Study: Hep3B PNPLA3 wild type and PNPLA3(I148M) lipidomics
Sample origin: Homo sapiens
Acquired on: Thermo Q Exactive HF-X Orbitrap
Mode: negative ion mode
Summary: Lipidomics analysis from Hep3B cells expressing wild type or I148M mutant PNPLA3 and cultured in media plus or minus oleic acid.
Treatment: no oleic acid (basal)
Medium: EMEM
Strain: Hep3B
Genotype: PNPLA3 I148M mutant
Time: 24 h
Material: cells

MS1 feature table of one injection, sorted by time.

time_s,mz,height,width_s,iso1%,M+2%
650,797.5337,1.8e5,6,-,-
650,425.4000,1.8e5,14,45,-
650,724.4937,1.5e5,4,-,-
650,249.9779,1.5e5,28,-,-
650,411.3843,1.5e5,12,-,-
650,329.2332,1.3e5,5,-,-
650,501.2675,1.1e5,4,-,-
651,505.3509,3.7e5,7,-,-
651,473.2825,3.0e5,12,-,-
651,439.4156,2.3e5,17,-,-
651,864.5557,1.7e5,6,-,-
651,325.1843,1.7e5,8,-,-
651,1568.0681,1.3e5,6,-,-
651,339.1998,1.0e5,6,-,-
651,761.6043,9.8e4,6,124,-
651,297.1530,9.0e4,10,-,-
652,762.8960,2.7e5,10,48,-
652,719.5866,2.2e5,9,48,-
652,483.4421,2.0e5,8,-,-
652,762.1402,1.9e5,7,65,-
652,865.5588,1.6e5,4,-,-
652,822.5302,1.5e5,6,-,-
652,485.0003,9.2e4,14,-,-
653,1447.1245,2.6e5,4,102,-
655,1552.0382,2.5e5,6,120,-
655,756.4132,2.5e5,4,-,-
656,768.6783,2.8e5,4,-,-
656,1479.1099,2.0e5,6,-,-
657,912.5664,3.2e5,15,-,-
657,1523.0782,3.0e5,13,-,-
657,776.6773,2.7e5,3,-,-
657,771.2706,2.2e5,11,-,-
657,302.8313,2.2e5,44,-,-
657,912.5216,1.8e5,5,-,-
658,1583.1079,2.6e5,14,-,-
659,1576.0778,3.0e5,8,76,-
659,1480.1144,1.8e5,9,-,-
659,864.5767,3.2e5,8,-,-
660,1537.1150,3.8e5,13,-,-
660,907.5072,2.5e5,11,-,-
660,890.5255,2.0e5,11,-,-
662,776.4134,3.7e5,8,-,-
662,783.9039,2.1e5,12,-,-
662,781.5606,1.9e5,7,-,-
663,720.4983,3.8e5,7,-,-
663,773.5374,1.8e5,8,-,-
664,761.5327,2.9e5,11,-,-
665,1570.0817,3.6e5,6,111,-
665,206.6403,1.9e5,13,-,-
666,840.5744,3.4e5,11,-,-
666,206.6452,1.9e5,8,-,-
667,928.6061,2.8e5,5,-,-
667,784.5126,2.7e5,15,-,-
667,802.1439,1.9e5,8,-,-
668,746.5129,3.6e5,9,54,-
668,937.5809,2.2e5,8,-,-
668,1627.0950,2.1e5,6,-,-
668,828.6139,2.0e5,10,-,-
668,425.4003,1.3e5,8,-,-
669,1634.1379,2.8e5,10,90,-
669,776.4381,2.8e5,9,-,-
669,826.1331,2.5e5,10,222,-
670,757.4831,1.4e5,7,-,-
671,747.6166,2.3e5,15,-,-
671,776.6764,2.0e5,4,-,-
671,862.5047,1.5e5,5,-,-
672,920.5654,3.5e5,11,56,-
673,770.2803,3.5e5,5,-,-
673,1612.1438,1.6e5,11,-,-
673,771.2700,1.6e5,4,-,-
673,935.5961,1.6e5,4,-,-
673,795.9772,1.5e5,4,-,-
673,756.4793,3.6e5,6,-,-
673,792.5546,3.5e5,11,-,-
673,1568.0822,3.2e5,10,-,-
673,874.5544,2.0e5,6,-,-
673,1643.1113,1.8e5,6,-,-
674,783.4987,2.4e5,11,-,-
675,793.6287,2.8e5,13,-,-
675,929.5403,1.6e5,5,-,-
676,1566.0721,3.5e5,10,97,-
676,856.5118,3.5e5,6,56,-
676,1594.0973,3.5e5,9,-,-
676,689.5595,2.8e5,6,-,-
676,734.4974,2.3e5,9,-,-
677,1574.0388,3.8e5,4,84,-
677,868.4669,2.7e5,6,-,-
677,522.4893,2.0e5,7,-,-
677,439.4156,1.1e5,10,-,-
678,814.6020,2.6e5,14,-,-
679,1430.0201,1.8e5,5,-,-
679,790.5639,3.3e5,4,-,-
679,1601.0636,2.8e5,13,-,-
679,732.6972,2.5e5,6,-,-
679,880.5994,2.2e5,10,-,-
680,1592.0850,2.1e5,10,-,-
681,1527.0426,2.0e5,10,-,-
682,802.9852,2.7e5,6,-,-
682,1600.0584,2.2e5,8,-,-
682,200.6403,2.0e5,20,-,-
682,701.5839,1.9e5,10,-,-
682,771.7385,1.7e5,8,-,-
683,1625.0634,3.7e5,8,104,-
683,802.1431,2.1e5,13,-,-
683,802.9652,1.9e5,11,-,-
683,200.6448,1.9e5,11,-,-
684,770.7204,3.2e5,10,-,-
684,731.6226,2.3e5,31,-,-
684,221.6385,2.1e5,6,-,-
684,878.9113,1.8e5,6,-,-
685,894.4823,3.4e5,10,-,-
685,221.3873,3.4e5,7,-,-
685,221.3936,2.6e5,6,-,-
685,222.8778,2.4e5,13,-,-
685,1514.0538,1.8e5,6,-,-
686,1617.0950,3.7e5,7,97,-
686,311.1687,2.4e5,27,-,-
686,1669.1244,2.4e5,7,-,-
686,848.5448,2.4e5,12,-,-
686,221.6437,2.3e5,3,-,-
686,877.9206,3.6e5,7,-,-
686,758.4014,3.4e5,11,-,-
686,893.2794,3.3e5,6,-,-
686,744.5435,2.5e5,30,-,-
688,299.9190,2.3e5,3,-,-
689,793.5479,3.0e5,9,-,-
689,815.5059,1.6e5,7,-,-
689,802.9941,1.3e5,9,-,-
690,1587.1405,3.4e5,12,40,-
690,858.5268,2.1e5,10,47,-
690,1612.1475,1.3e5,6,-,-
690,813.5634,8.7e4,4,-,-
692,851.5639,1.4e5,10,-,-
692,676.4925,1.1e5,4,-,-
692,904.6059,1.1e5,4,-,-
693,1472.0691,3.4e5,9,-,-
693,747.5641,3.2e5,22,-,-
693,849.5500,2.1e5,11,-,-
693,1430.0206,1.7e5,4,62,-
693,1474.0733,1.6e5,8,-,-
693,708.9760,1.3e5,5,-,-
693,938.5361,1.3e5,11,-,-
693,702.5885,1.2e5,6,-,-
693,714.8555,1.2e5,5,-,-
693,821.6703,1.0e5,5,-,-
693,844.4667,1.7e5,10,-,-
693,1446.0516,1.5e5,8,74,-
693,720.1066,1.1e5,5,-,-
693,714.1607,1.0e5,8,-,-
693,680.4869,8.2e4,12,-,-
693,964.5511,8.1e4,4,-,-
694,1499.0880,3.4e5,12,53,18
694,850.4843,1.3e5,6,-,-
695,1456.0369,2.4e5,5,91,-
695,592.4354,9.4e4,6,-,-
695,834.5706,9.2e4,9,-,-
696,483.4421,1.0e5,15,-,-
696,1528.0484,1.0e5,5,-,-
697,747.6156,2.5e5,18,-,-
697,1507.0600,1.3e5,13,-,-
697,742.6321,8.4e4,11,-,-
697,812.5816,8.0e4,8,-,-
697,495.4789,7.3e4,7,-,-
697,757.6465,7.0e4,8,-,-
697,202.6329,5.7e4,7,-,-
698,1568.0850,1.7e5,9,87,-
698,876.4989,1.7e5,10,51,-
698,1594.0997,1.5e5,10,77,-
698,854.5121,1.2e5,9,-,-
698,824.4860,1.0e5,7,-,-
698,723.4977,9.7e4,8,-,-
698,1542.0704,9.6e4,8,-,-
698,302.8296,8.0e4,29,-,-
698,1526.1131,6.1e4,7,-,-
698,895.4874,5.4e4,8,-,-
699,864.5766,3.5e5,10,-,-
699,1552.0583,2.7e5,7,89,47
699,870.4827,2.3e5,8,45,-
699,214.3666,2.1e5,16,-,-
699,890.5925,2.0e5,11,51,-
699,878.5160,1.8e5,10,56,-
699,740.8912,1.8e5,11,-,-
699,740.1389,1.3e5,8,-,-
699,241.9962,1.1e5,7,-,-
699,1502.0391,1.1e5,6,100,92
699,719.5864,8.3e4,10,-,-
700,1482.0548,2.8e5,7,102,59
700,740.1567,1.7e5,10,-,-
700,746.4312,1.6e5,10,-,-
700,734.6885,1.5e5,9,-,-
700,890.5877,1.5e5,10,67,-
700,743.5953,9.2e4,17,-,-
700,900.5699,8.4e4,5,-,-
700,735.6763,7.5e4,5,-,-
700,747.4482,7.4e4,3,-,-
700,221.1546,7.0e4,8,-,-
700,715.6127,5.5e4,5,-,-
700,740.4620,2.3e5,7,-,-
700,1578.0739,1.2e5,4,-,-
701,1460.0699,1.1e5,5,98,-
701,1570.0955,9.6e4,10,-,-
701,220.8773,7.5e4,8,-,-
701,236.1052,6.8e4,12,-,-
701,803.8453,5.9e4,7,-,-
702,845.5349,1.5e5,19,-,-
702,344.9791,7.6e4,55,-,-
702,1486.0831,6.8e4,10,-,-
702,216.8793,5.9e4,11,-,-
703,1493.1293,1.6e5,8,83,-
704,704.5233,2.4e5,10,66,-
704,1563.1318,1.2e5,22,-,-
705,1517.1445,1.7e5,7,61,-
705,799.5411,1.1e5,7,74,-
705,219.8783,4.2e4,4,-,-
706,1550.2116,2.9e5,6,91,43
706,804.2084,1.2e5,9,-,-
706,933.5796,1.2e5,12,-,-
706,736.5826,1.1e5,18,-,-
706,734.5354,1.1e5,11,-,-
707,1555.1653,1.8e5,10,120,-
707,795.5914,1.7e5,10,-,-
707,927.5624,1.5e5,11,-,-
707,797.1906,1.4e5,11,-,-
707,1529.1460,1.3e5,7,-,-
707,796.5564,7.6e4,6,-,-
708,1543.1656,3.0e5,10,-,-
708,1589.1511,8.5e4,11,119,-
708,758.5799,8.2e4,7,-,-
708,787.5712,8.0e4,11,-,-
708,1581.1811,2.8e5,10,73,46
708,798.0305,1.1e5,11,-,-
708,920.5174,1.1e5,15,-,-
708,964.5513,1.0e5,17,64,-
708,829.0227,7.9e4,10,-,-
708,1599.1390,7.2e4,8,-,-
709,897.5672,3.5e5,15,31,-
709,880.5981,3.2e5,17,-,-
709,1574.1333,2.5e5,15,-,-
709,791.0821,1.2e5,14,-,-
710,676.4928,1.5e5,6,-,-
710,904.5360,9.6e4,18,-,-
710,780.5348,9.5e4,10,-,-
710,821.6669,8.2e4,4,-,-
710,1606.1849,6.5e4,5,-,-
710,454.4350,6.1e4,15,-,-
710,207.1490,5.0e4,8,-,-
711,1544.1704,2.8e5,10,52,-
711,650.4976,1.7e5,8,-,-
711,837.5870,9.2e4,28,-,-
711,790.9810,9.2e4,11,-,-
711,828.1468,8.4e4,9,206,-
711,1539.1319,7.6e4,4,-,-
711,853.6281,7.3e4,4,-,-
712,731.5429,3.2e5,12,-,-
712,1536.1104,2.2e5,17,-,-
712,214.3690,2.0e5,10,-,-
712,923.5831,1.7e5,20,-,-
712,1612.1515,1.5e5,14,111,76
712,760.5501,1.2e5,21,-,-
712,1638.1632,1.2e5,7,-,-
712,784.1224,1.1e5,17,-,-
712,829.0058,8.4e4,9,-,-
712,495.4784,7.5e4,11,-,-
713,1600.1494,1.9e5,11,-,-
713,797.5191,1.5e5,5,-,-
713,739.5896,1.3e5,11,-,-
713,959.5385,6.3e4,7,-,-
714,899.5657,2.6e5,8,62,-
714,1575.1355,2.5e5,16,67,-
714,241.9961,8.7e4,6,-,-
714,207.1443,6.0e4,10,-,-
714,904.6075,1.7e5,14,-,-
714,920.5648,1.6e5,17,63,-
714,732.5457,1.0e5,19,-,-
714,790.1575,8.5e4,16,-,-
715,708.5467,2.9e5,6,-,-
715,824.5457,2.6e5,17,52,-
715,1100.2731,2.2e5,11,104,67
715,1099.2717,1.8e5,10,-,-
715,810.5665,1.5e5,18,-,-
715,1601.1523,1.4e5,12,-,-
715,958.5339,1.2e5,11,-,-
715,926.5361,1.1e5,10,-,-
715,757.5601,9.2e4,14,-,-
715,1643.1235,6.3e4,6,-,-
716,922.5793,2.5e5,14,-,-
716,790.6273,2.0e5,11,-,-
716,1537.1150,1.8e5,16,-,-
716,787.5975,1.4e5,5,-,-
716,223.0281,9.5e4,11,-,-
716,1639.1698,8.4e4,8,-,-
717,239.0595,8.3e4,10,-,-
717,440.4192,7.6e4,37,-,-
717,1588.1399,6.2e4,7,-,-
718,1525.1046,1.0e5,11,-,-
718,1522.0891,7.1e4,7,-,-
719,849.5498,3.1e5,14,-,-
719,819.5870,2.7e5,18,-,-
719,1550.1133,1.6e5,11,59,-
719,702.5851,1.0e5,23,-,-
719,862.5966,9.9e4,24,-,-
719,870.4816,9.3e4,10,-,-
719,876.4980,8.7e4,10,-,-
719,1602.1588,8.4e4,10,-,-
719,848.4854,6.6e4,6,-,-
720,770.4958,1.4e5,9,-,-
720,770.7202,1.3e5,7,-,-
720,1506.0534,1.1e5,5,132,-
720,1518.1340,1.1e5,6,-,-
720,1486.0828,1.1e5,13,110,-
720,397.3687,7.0e4,30,-,-
720,203.0597,6.2e4,32,-,-
720,221.1544,5.5e4,29,-,-
720,299.9191,5.5e4,9,-,-
721,884.5647,2.8e5,26,-,-
721,1510.0835,2.1e5,9,70,86
721,453.4315,1.9e5,62,-,-
721,710.6505,1.7e5,33,-,-
721,900.4986,1.5e5,10,55,-
721,1538.1124,1.3e5,11,-,-
721,937.5822,1.2e5,5,-,-
721,811.5737,1.0e5,18,-,-
721,878.5119,1.0e5,8,-,-
721,736.5845,1.0e5,23,-,-
721,1578.0653,6.2e4,7,-,-
721,955.5531,2.4e5,7,63,-
721,894.4817,2.0e5,8,49,-
721,1530.0550,1.7e5,7,97,-
721,701.5843,1.5e5,25,-,-
721,758.4028,1.4e5,5,-,-
721,764.1250,1.1e5,7,163,-
721,1496.0665,9.4e4,9,72,-
721,1554.0544,9.1e4,5,-,-
721,455.4105,7.6e4,18,-,-
721,1470.0501,7.5e4,10,-,-
721,1617.0962,6.2e4,8,-,-
722,481.3323,1.6e5,28,-,-
722,736.5507,1.3e5,17,-,-
722,411.3845,1.2e5,16,-,-
722,772.7592,8.6e4,4,-,-
722,897.5014,7.2e4,10,-,-
722,719.5868,7.1e4,5,-,-
722,1494.0549,6.5e4,9,-,-
722,807.5563,6.1e4,7,-,-
722,760.3905,6.1e4,8,-,-
722,407.1687,5.4e4,7,-,-
723,439.4156,2.0e5,43,-,-
723,473.2824,1.8e5,21,-,-
723,672.4981,1.3e5,10,46,-
723,868.5983,1.3e5,15,-,-
723,766.1544,8.0e4,9,-,-
723,1539.1166,8.0e4,7,-,-
723,1557.0717,5.6e4,7,122,-
724,836.5827,2.0e5,20,-,-
724,798.5234,8.6e4,5,-,-
724,1478.8722,6.8e4,5,-,-
724,220.8771,6.1e4,18,-,-
725,896.4971,1.2e5,10,-,-
725,737.5521,7.9e4,10,-,-
725,831.6472,7.7e4,17,-,-
725,1498.0828,6.3e4,13,-,-
725,313.2386,5.6e4,11,-,-
725,468.4510,4.2e4,5,-,-
726,214.1346,1.5e5,59,-,-
726,698.5139,1.2e5,10,-,-
726,903.5181,7.7e4,8,-,-
726,474.2862,7.4e4,17,-,-
726,233.9303,6.3e4,21,-,-
727,796.5117,3.4e5,10,62,-
727,1304.0502,8.1e4,3,-,-
727,299.2591,5.3e4,8,-,-
727,483.4420,9.8e4,33,-,-
727,798.5376,4.8e4,5,-,-
728,825.6340,2.3e5,10,-,-
728,848.5448,1.9e5,10,-,-
728,915.5865,7.0e4,6,-,-
728,864.4987,6.8e4,11,-,-
728,858.4827,6.7e4,9,-,-
728,219.8783,5.8e4,16,-,-
728,626.5375,5.1e4,6,-,-
729,757.6468,3.7e5,10,48,21
729,699.5178,8.5e4,10,-,-
729,499.4355,7.9e4,32,-,-
729,1120.0228,7.7e4,3,-,-
729,741.5662,6.4e4,10,-,-
729,774.6403,5.9e4,7,-,-
730,1275.7942,1.7e5,5,59,-
730,846.5269,1.6e5,7,-,-
730,586.6298,9.4e4,4,-,-
730,578.4355,9.4e4,6,-,-
730,608.5074,6.7e4,6,-,-
730,236.9297,5.8e4,14,-,-
731,762.6011,1.8e5,26,-,-
731,236.1052,9.8e4,21,-,-
731,1290.0336,8.9e4,4,-,-
731,934.6476,8.9e4,9,70,-
731,882.4819,8.7e4,7,-,-
731,715.6124,8.5e4,26,-,-
731,740.5637,7.1e4,11,-,-
731,482.4661,6.2e4,18,-,-
